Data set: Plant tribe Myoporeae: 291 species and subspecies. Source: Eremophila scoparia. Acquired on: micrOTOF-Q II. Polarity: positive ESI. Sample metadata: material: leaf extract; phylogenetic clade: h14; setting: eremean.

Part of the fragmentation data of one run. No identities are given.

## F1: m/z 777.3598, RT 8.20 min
strong (>30%): 315.123 333.133 371.186 389.196
medium (5-30%): 273.111 316.128 334.132 372.187 390.200

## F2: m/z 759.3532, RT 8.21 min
strong (>30%): 371.183
medium (5-30%): 315.105 372.188 372.234 389.191

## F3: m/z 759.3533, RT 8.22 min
strong (>30%): 371.184
medium (5-30%): 293.156 333.140 372.190 389.205 390.194
weak (<5%): 311.161 372.276 373.190

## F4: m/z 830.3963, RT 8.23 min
strong (>30%): 333.133 389.194 424.231
medium (5-30%): 175.126 271.144 273.110 297.164 315.120 329.174 334.140 335.140 371.177 372.206 390.201 391.182 406.225 407.210 425.234 667.168 685.128

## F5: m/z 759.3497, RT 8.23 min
strong (>30%): 371.184 372.191
medium (5-30%): 315.119 389.198 389.259
weak (<5%): 373.185 390.195

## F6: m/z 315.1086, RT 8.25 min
strong (>30%): 255.102
medium (5-30%): 166.081 181.100 196.089 209.094 224.087 256.107 302.041
weak (<5%): 165.072 225.086 227.120

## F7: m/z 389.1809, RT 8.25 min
strong (>30%): 255.101 273.111 315.123
medium (5-30%): 209.096 211.112 237.091 256.105 274.115 316.127 333.132
weak (<5%): 213.056 293.154

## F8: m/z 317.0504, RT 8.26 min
strong (>30%): 255.099 256.104 302.042
medium (5-30%): 181.101 194.074 209.096 213.096 224.081 227.099 257.103 274.042 303.037 315.112
weak (<5%): 166.085 196.084 197.130 201.121 224.127 225.098 271.088

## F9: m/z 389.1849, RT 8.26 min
strong (>30%): 255.101 273.112 315.123
medium (5-30%): 209.093 211.112 237.090 256.106 316.127 333.134
weak (<5%): 274.119 293.158

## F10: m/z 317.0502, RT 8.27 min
strong (>30%): 302.042
medium (5-30%): 209.098 255.101 256.103 274.048 303.046
weak (<5%): 213.092 303.099 304.049

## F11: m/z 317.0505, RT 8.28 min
strong (>30%): 302.042
medium (5-30%): 255.101 274.051 303.045
weak (<5%): 256.107

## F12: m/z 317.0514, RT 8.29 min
strong (>30%): 302.042
medium (5-30%): 255.101 274.045 303.044

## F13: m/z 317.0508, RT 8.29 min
strong (>30%): 302.042
medium (5-30%): 303.045
weak (<5%): 255.107 274.048

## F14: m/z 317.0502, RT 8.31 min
strong (>30%): 302.042
medium (5-30%): 303.045
weak (<5%): 274.044

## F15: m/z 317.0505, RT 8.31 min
strong (>30%): 302.042
medium (5-30%): 303.045

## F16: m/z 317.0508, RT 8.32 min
strong (>30%): 302.042
medium (5-30%): 303.045

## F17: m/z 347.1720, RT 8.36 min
strong (>30%): 243.104 329.183
medium (5-30%): 107.047 131.089 157.057 171.082 181.066 181.099 182.104 183.084 185.107 195.114 197.106 198.097 199.126 200.122 201.047 209.118 225.089 227.071 229.081 239.149 241.087 242.077 243.256 244.097 245.106 251.103 255.093 259.090 269.113 270.128 283.226 311.162 330.192
weak (<5%): 260.091

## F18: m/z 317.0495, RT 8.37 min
strong (>30%): 302.042
medium (5-30%): 303.045

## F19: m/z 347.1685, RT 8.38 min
strong (>30%): 243.100 329.177
medium (5-30%): 153.070 171.093 173.103 179.080 182.113 183.089 185.100 195.082 197.089 199.115 201.057 209.095 211.066 215.070 225.086 227.075 230.089 241.089 242.093 244.106 245.110 251.102 259.102 269.116 270.124 271.095 283.172 311.157 330.172 332.047

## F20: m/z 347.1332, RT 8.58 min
strong (>30%): 269.115 287.127 329.138 330.142
medium (5-30%): 157.061 169.066 171.082 179.088 183.081 185.094 195.079 196.090 197.100 199.107 199.147 210.104 211.105 211.139 213.052 213.083 213.126 223.074 223.109 224.118 225.129 227.067 241.092 242.122 243.107 243.163 251.107 270.120 288.132 331.182
weak (<5%): 181.060 195.122

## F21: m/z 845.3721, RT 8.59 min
strong (>30%): 269.120 287.127 317.137 387.181
medium (5-30%): 157.064 203.070 213.125 225.127 227.110 239.105 243.101 245.119 257.115 259.098 270.126 273.117 275.125 281.151 288.133 299.119 309.147 311.156 315.124 318.137 327.155 329.141 330.134 333.126 345.167 345.213 347.154 369.169 371.189 388.180 389.200 405.193

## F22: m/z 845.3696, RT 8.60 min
strong (>30%): 269.117 287.127 317.138 329.134
medium (5-30%): 95.085 203.067 213.130 225.125 227.104 243.097 245.114 251.106 257.121 265.155 270.121 273.113 275.128 281.146 288.127 291.142 305.139 309.149 311.156 315.124 318.141 327.160 330.143 333.140 345.184 347.148 371.181 387.182 388.190 389.192 405.193 406.187

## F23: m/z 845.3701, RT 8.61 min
strong (>30%): 269.117 287.129 317.138 329.139 387.182
medium (5-30%): 95.082 203.073 213.127 225.126 227.106 241.090 243.103 251.108 257.116 259.104 265.155 270.122 273.112 275.125 281.153 283.165 285.154 288.131 309.147 311.172 315.120 318.141 327.156 330.147 333.134 345.170 347.149 369.172 371.185 389.196 405.197

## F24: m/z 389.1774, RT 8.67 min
strong (>30%): 255.102 273.109 315.121
medium (5-30%): 69.067 145.060 159.080 182.067 182.107 183.083 185.088 197.098 201.053 203.069 209.097 211.114 227.117 229.086 237.094 238.093 241.094 243.100 251.166 253.127 256.104 257.108 283.151 293.163 311.166 312.166 312.209 316.124 327.157 329.170 333.153 362.724 371.178

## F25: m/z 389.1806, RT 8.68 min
strong (>30%): 255.100 315.121
medium (5-30%): 109.102 201.059 211.109 213.056 225.093 229.084 237.090 241.087 243.104 256.104 273.111 274.115 311.164 312.165 316.127 329.172
weak (<5%): 81.070 195.081 212.115 227.071 238.095

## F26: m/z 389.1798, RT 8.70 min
strong (>30%): 255.100 315.122
medium (5-30%): 211.110 225.091 237.091 241.091 243.101 256.104 273.112 274.117 293.148 311.165 316.130 329.177 333.135
weak (<5%): 193.099 209.101 235.115 238.090 257.107 312.169 371.181

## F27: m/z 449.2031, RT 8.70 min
strong (>30%): 241.086 243.103 293.154 311.163 329.175 371.188 389.196 431.204 449.209
medium (5-30%): 83.083 95.084 197.096 199.109 211.112 213.077 225.089 225.126 227.075 229.080 243.190 244.109 253.125 255.102 265.179 267.180 269.116 273.128 275.151 283.166 294.159 312.171 330.179 372.188 390.197 432.218 433.223

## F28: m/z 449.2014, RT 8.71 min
strong (>30%): 243.100 311.164 329.170 371.188 389.192 431.208
medium (5-30%): 95.084 197.095 203.077 211.114 215.072 223.114 225.128 226.131 227.069 229.084 232.094 239.096 241.085 244.107 251.109 255.099 256.102 265.148 267.175 269.114 269.153 293.159 312.176 330.177 353.182 372.189 390.194 390.241 407.180 432.206

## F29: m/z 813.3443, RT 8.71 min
strong (>30%): 431.204 449.217
medium (5-30%): 243.104 269.109 311.164 312.164 329.178 347.151 348.153 371.183 372.188 389.197 390.195 432.209 450.218
weak (<5%): 273.113 433.211

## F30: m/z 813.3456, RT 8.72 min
strong (>30%): 431.206 449.215
medium (5-30%): 243.102 311.166 329.172 347.151 357.135 365.161 371.185 389.199 390.192 432.208 450.222
weak (<5%): 269.113 330.173 348.155 451.226

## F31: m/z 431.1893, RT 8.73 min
strong (>30%): 293.149 311.166 329.174 371.187 389.195
medium (5-30%): 67.051 169.102 183.083 185.083 197.100 199.118 203.070 211.110 215.070 223.117 225.095 225.129 227.069 227.098 233.140 237.085 239.118 241.082 241.117 243.106 255.098 265.155 267.180 269.121 281.149 283.177 312.167 330.180 371.275 372.189 390.188

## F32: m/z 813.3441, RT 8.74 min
strong (>30%): 431.209 449.215
medium (5-30%): 243.103 269.119 311.164 329.176 347.143 348.153 365.164 371.189 372.190 389.197 390.194 432.216 450.219
weak (<5%): 312.173 330.166 451.224

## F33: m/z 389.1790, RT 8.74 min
strong (>30%): 243.101 255.102 273.110 315.123
medium (5-30%): 182.064 183.089 201.081 209.101 211.106 213.057 225.092 227.073 237.092 238.095 241.081 244.106 256.106 257.105 274.113 293.150 311.166 312.170 316.124 329.183 333.129 387.175
weak (<5%): 239.107

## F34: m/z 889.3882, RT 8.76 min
strong (>30%): 431.206 449.215
medium (5-30%): 243.099 269.119 287.126 311.164 317.141 329.174 389.195 390.206 405.183 423.162 432.212 450.221
weak (<5%): 405.255

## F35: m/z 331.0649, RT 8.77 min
strong (>30%): 255.101 316.057
medium (5-30%): 131.081 157.075 159.084 169.067 171.079 183.078 185.095 201.113 208.111 209.098 211.123 213.055 224.081 235.092 237.090 241.113 251.148 256.102 269.123 315.123 317.064 329.138
weak (<5%): 109.100 148.119 175.060 195.115 199.114 213.113 231.053 269.183 288.047 297.183

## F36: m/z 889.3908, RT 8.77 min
strong (>30%): 431.205 449.216
medium (5-30%): 243.097 287.127 311.156 317.141 329.170 371.188 389.194 390.196 405.159 405.201 423.165 432.212 450.219
weak (<5%): 347.154

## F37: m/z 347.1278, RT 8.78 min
strong (>30%): 269.116 287.128 329.138
medium (5-30%): 157.065 159.078 169.065 171.082 172.082 183.078 184.085 195.111 196.093 197.096 199.119 201.056 205.097 207.114 209.094 213.059 213.128 215.072 217.091 223.105 224.114 225.124 227.074 239.102 241.122 243.105 251.106 252.107 270.118 315.054 329.079 330.142
weak (<5%): 211.107

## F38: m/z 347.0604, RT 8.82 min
strong (>30%): 225.128 251.106 269.116 287.128 329.135
medium (5-30%): 157.064 166.080 172.084 182.073 183.080 184.098 185.060 195.110 197.096 197.147 199.111 201.086 205.101 209.093 213.054 213.125 223.112 226.124 226.165 227.068 228.084 241.081 252.116 270.119 287.060 288.134 301.070 315.045 329.060 330.065 330.145

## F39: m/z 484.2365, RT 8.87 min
strong (>30%): 243.102 311.165 371.183 431.206 432.210 449.213
medium (5-30%): 183.074 197.103 203.073 213.050 225.117 227.073 239.142 241.082 244.114 253.078 255.107 257.125 267.167 269.111 281.149 283.152 293.152 294.150 312.166 312.253 329.175 330.180 353.184 354.163 372.184 389.193 390.199 450.221 451.238
weak (<5%): 274.766

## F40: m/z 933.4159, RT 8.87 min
strong (>30%): 431.211 449.220 450.208
medium (5-30%): 311.162 329.173 371.181 372.187 389.196 390.200 432.206
